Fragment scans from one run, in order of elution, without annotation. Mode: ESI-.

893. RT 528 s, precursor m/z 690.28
|ProductMz|int|
|:---|:---|
|126.90|467|
|284.26|1000|
|642.58|153|

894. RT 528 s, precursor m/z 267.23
|ProductMz|int|
|:---|:---|
|267.23|1000|

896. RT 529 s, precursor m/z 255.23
|ProductMz|int|
|:---|:---|
|255.23|1000|

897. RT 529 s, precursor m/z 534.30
|ProductMz|int|
|:---|:---|
|126.91|1000|
|155.01|113|
|220.96|171|
|312.29|734|
|313.30|217|
|473.39|758|
|474.39|205|
|534.36|141|

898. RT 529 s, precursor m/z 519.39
|ProductMz|int|
|:---|:---|
|126.91|1000|

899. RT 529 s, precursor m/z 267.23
|ProductMz|int|
|:---|:---|
|267.23|1000|

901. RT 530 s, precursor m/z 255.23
|ProductMz|int|
|:---|:---|
|255.23|1000|

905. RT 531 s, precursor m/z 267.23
|ProductMz|int|
|:---|:---|
|206.16|392|
|267.23|1000|

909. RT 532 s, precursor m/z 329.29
|ProductMz|int|
|:---|:---|
|256.34|34|
|311.28|80|
|312.28|37|
|313.25|79|
|314.26|28|
|329.29|1000|

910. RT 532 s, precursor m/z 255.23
|ProductMz|int|
|:---|:---|
|255.23|1000|

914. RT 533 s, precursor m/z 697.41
|ProductMz|int|
|:---|:---|
|126.91|630|
|496.29|192|
|639.40|192|
|697.41|1000|

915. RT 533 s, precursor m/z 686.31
|ProductMz|int|
|:---|:---|
|126.91|1000|
|288.12|532|
|312.29|835|

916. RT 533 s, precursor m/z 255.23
|ProductMz|int|
|:---|:---|
|255.23|1000|

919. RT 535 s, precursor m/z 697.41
|ProductMz|int|
|:---|:---|
|126.90|294|
|697.40|1000|

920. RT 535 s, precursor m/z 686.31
|ProductMz|int|
|:---|:---|
|126.91|1000|
|182.89|202|

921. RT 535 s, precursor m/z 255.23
|ProductMz|int|
|:---|:---|
|255.23|1000|

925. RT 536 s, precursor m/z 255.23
|ProductMz|int|
|:---|:---|
|255.23|1000|

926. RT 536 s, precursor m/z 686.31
|ProductMz|int|
|:---|:---|
|126.90|1000|
|184.88|279|

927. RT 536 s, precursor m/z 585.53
|ProductMz|int|
|:---|:---|
|126.91|21|
|255.23|1000|
|256.24|140|

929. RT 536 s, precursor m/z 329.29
|ProductMz|int|
|:---|:---|
|126.91|44|
|222.35|33|
|311.28|72|
|312.28|55|
|313.26|101|
|329.29|1000|

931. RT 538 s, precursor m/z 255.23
|ProductMz|int|
|:---|:---|
|237.22|7|
|255.23|1000|

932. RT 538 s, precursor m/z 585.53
|ProductMz|int|
|:---|:---|
|255.23|1000|
|256.24|150|

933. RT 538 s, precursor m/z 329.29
|ProductMz|int|
|:---|:---|
|311.27|38|
|311.28|48|
|313.26|172|
|314.26|34|
|329.29|1000|

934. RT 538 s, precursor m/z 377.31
|ProductMz|int|
|:---|:---|
|377.31|1000|

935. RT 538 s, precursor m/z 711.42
|ProductMz|int|
|:---|:---|
|711.37|192|
|711.42|1000|

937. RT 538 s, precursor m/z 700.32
|ProductMz|int|
|:---|:---|
|126.90|1000|
|312.29|1000|
|476.28|437|
|517.29|305|
|641.54|271|
|641.57|424|
|664.61|252|

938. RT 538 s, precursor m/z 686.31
|ProductMz|int|
|:---|:---|
|126.91|1000|
|184.88|529|

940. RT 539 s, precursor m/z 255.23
|ProductMz|int|
|:---|:---|
|237.22|7|
|255.23|1000|

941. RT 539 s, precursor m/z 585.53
|ProductMz|int|
|:---|:---|
|255.23|1000|
|256.24|121|

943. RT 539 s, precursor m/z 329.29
|ProductMz|int|
|:---|:---|
|247.96|29|
|311.28|51|
|312.28|29|
|313.26|91|
|314.26|33|
|329.29|1000|

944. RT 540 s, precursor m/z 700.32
|ProductMz|int|
|:---|:---|
|126.91|750|
|255.23|123|
|256.23|156|
|305.01|195|
|312.29|1000|
|313.29|195|
|456.27|133|
|496.28|123|
|641.57|308|

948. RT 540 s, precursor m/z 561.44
|ProductMz|int|
|:---|:---|
|126.90|101|
|162.32|24|
|255.23|1000|
|256.24|155|
|305.19|48|
|305.24|25|

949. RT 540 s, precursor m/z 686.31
|ProductMz|int|
|:---|:---|
|126.91|1000|
|184.88|943|
|205.07|682|

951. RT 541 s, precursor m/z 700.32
|ProductMz|int|
|:---|:---|
|126.90|342|
|305.00|137|
|312.29|1000|
|476.28|342|
|496.28|318|
|516.29|241|
|641.57|199|
|642.58|131|

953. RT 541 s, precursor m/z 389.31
|ProductMz|int|
|:---|:---|
|329.29|1000|

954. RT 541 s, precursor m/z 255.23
|ProductMz|int|
|:---|:---|
|241.74|6|
|255.23|1000|

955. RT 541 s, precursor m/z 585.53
|ProductMz|int|
|:---|:---|
|255.23|1000|
|256.24|187|

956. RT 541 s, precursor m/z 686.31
|ProductMz|int|
|:---|:---|
|126.90|818|
|255.23|405|
|312.29|1000|
|641.58|314|

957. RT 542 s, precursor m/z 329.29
|ProductMz|int|
|:---|:---|
|311.28|80|
|312.28|25|
|313.26|136|
|329.29|1000|

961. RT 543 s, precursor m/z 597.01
|ProductMz|int|
|:---|:---|
|126.91|1000|
|255.23|748|
|267.23|343|
|268.24|273|
|533.35|644|
|534.35|399|

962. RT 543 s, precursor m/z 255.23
|ProductMz|int|
|:---|:---|
|237.22|13|
|255.23|1000|

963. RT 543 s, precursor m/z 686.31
|ProductMz|int|
|:---|:---|
|126.91|1000|
|130.99|358|
|184.88|358|
|641.57|442|

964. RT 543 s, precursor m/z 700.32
|ProductMz|int|
|:---|:---|
|126.90|602|
|264.99|272|
|305.00|304|
|312.29|1000|
|313.30|435|
|456.26|319|
|476.27|225|
|641.57|613|
|642.58|209|

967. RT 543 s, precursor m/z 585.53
|ProductMz|int|
|:---|:---|
|126.91|21|
|255.23|1000|
|256.24|180|

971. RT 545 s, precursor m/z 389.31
|ProductMz|int|
|:---|:---|
|329.29|1000|

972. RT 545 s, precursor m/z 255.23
|ProductMz|int|
|:---|:---|
|255.23|1000|
|256.24|161|
|257.24|18|

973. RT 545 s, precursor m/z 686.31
|ProductMz|int|
|:---|:---|
|126.91|1000|
|134.89|639|
|184.88|474|
|607.39|412|
|641.57|381|

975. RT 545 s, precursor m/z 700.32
|ProductMz|int|
|:---|:---|
|126.91|350|
|264.99|148|
|312.29|1000|
|313.29|479|
|456.27|236|
|476.28|285|
|516.29|338|
|560.28|217|
|641.58|643|
|642.58|213|

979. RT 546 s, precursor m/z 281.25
|ProductMz|int|
|:---|:---|
|281.25|1000|

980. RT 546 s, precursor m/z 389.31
|ProductMz|int|
|:---|:---|
|293.29|1000|

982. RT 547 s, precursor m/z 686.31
|ProductMz|int|
|:---|:---|
|126.91|1000|
|312.29|719|
|641.58|511|

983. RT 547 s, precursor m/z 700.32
|ProductMz|int|
|:---|:---|
|126.90|251|
|264.99|95|
|293.18|84|
|305.00|89|
|312.29|1000|
|313.29|290|
|496.28|165|
|516.29|128|
|575.16|93|
|641.57|218|

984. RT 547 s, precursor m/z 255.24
|ProductMz|int|
|:---|:---|
|228.31|21|
|237.22|20|
|237.23|15|
|255.23|1000|

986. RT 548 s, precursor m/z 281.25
|ProductMz|int|
|:---|:---|
|280.23|21|
|281.21|16|
|281.25|1000|

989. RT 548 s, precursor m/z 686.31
|ProductMz|int|
|:---|:---|
|126.91|1000|
|312.29|689|
|476.27|444|
|641.57|489|

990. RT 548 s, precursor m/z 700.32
|ProductMz|int|
|:---|:---|
|126.90|190|
|305.00|208|
|312.29|1000|
|313.29|201|
|456.27|181|
|476.27|201|
|477.28|151|
|496.28|299|
|516.28|252|
|641.58|301|

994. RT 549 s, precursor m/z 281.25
|ProductMz|int|
|:---|:---|
|235.05|6|
|281.22|6|
|281.25|1000|

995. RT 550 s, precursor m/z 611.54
|ProductMz|int|
|:---|:---|
|281.25|1000|
|282.25|158|

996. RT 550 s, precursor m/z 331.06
|ProductMz|int|
|:---|:---|
|126.91|1000|
|312.28|51|
|313.26|61|
|329.29|454|
|331.05|563|
|331.07|75|
|331.26|61|
|331.29|161|

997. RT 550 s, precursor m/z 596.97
|ProductMz|int|
|:---|:---|
|126.90|1000|
|223.06|363|
|267.23|392|
|533.35|667|
|534.35|579|

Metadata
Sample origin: Asparagopsis taxiformis
Instrument: Bruker timsTOF
Sampling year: 2021
Time: Fall
Material: gametophyte thalli
Run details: fractiontype: F'; sample source: sample
Dataset: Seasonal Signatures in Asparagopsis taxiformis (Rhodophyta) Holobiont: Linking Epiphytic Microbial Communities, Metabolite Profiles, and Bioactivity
